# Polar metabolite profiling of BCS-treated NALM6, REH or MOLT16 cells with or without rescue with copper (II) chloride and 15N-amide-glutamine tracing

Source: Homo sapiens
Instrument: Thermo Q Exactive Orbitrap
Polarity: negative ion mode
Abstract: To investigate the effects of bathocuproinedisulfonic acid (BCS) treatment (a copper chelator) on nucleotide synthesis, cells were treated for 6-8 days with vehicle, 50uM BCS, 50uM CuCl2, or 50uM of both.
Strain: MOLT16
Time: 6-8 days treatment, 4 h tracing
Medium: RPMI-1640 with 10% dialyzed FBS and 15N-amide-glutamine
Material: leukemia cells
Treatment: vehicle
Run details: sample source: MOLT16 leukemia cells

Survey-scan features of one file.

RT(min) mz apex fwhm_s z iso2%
10.28 208.951 2.8e5 17 - -
10.28 412.052 2.7e5 15 - -
10.28 419.098 2.1e5 13 - -
10.28 346.047 1.8e5 7 - -
10.28 419.093 1.7e5 10 - -
10.28 291.073 1.7e5 4 - -
10.28 361.028 1.6e5 3 - -
10.30 443.014 1.9e6 17 1 4
10.30 439.014 2.4e5 18 - -
10.30 419.040 1.6e5 16 - -
10.30 131.000 2.1e6 19 - -
10.30 441.051 2.1e6 17 1 -
10.30 617.031 1.4e6 13 - -
10.30 520.992 8.8e5 17 1 6
10.30 281.028 8.3e5 17 - -
10.30 539.003 4.4e5 15 - -
10.30 427.025 3.1e5 23 - -
10.30 343.017 2.6e5 17 - -
10.30 317.050 2.3e5 17 - -
10.30 421.004 2.3e5 6 - -
10.30 342.076 2.2e5 16 - -
10.30 344.032 2.0e5 7 - -
10.30 379.051 2.0e5 12 - -
10.30 233.007 1.9e5 7 - -
10.30 232.947 1.8e5 10 - -
10.30 359.003 1.5e5 6 - -
10.30 615.055 1.5e5 12 1 -
10.30 228.052 1.4e5 4 - -
10.33 423.040 2.2e6 20 - -
10.33 86.001 4.1e5 13 - -
10.33 465.089 3.0e5 23 - -
10.33 219.176 2.8e5 9 - -
10.33 449.106 2.3e5 13 - -
10.33 145.013 2.2e5 7 - -
10.33 457.025 1.9e5 15 - -
10.33 503.983 1.7e5 16 - -
10.33 580.079 1.5e5 7 - -
10.33 409.262 1.4e5 6 - -
10.33 673.071 1.4e5 12 - -
10.35 341.073 1.3e6 22 - -
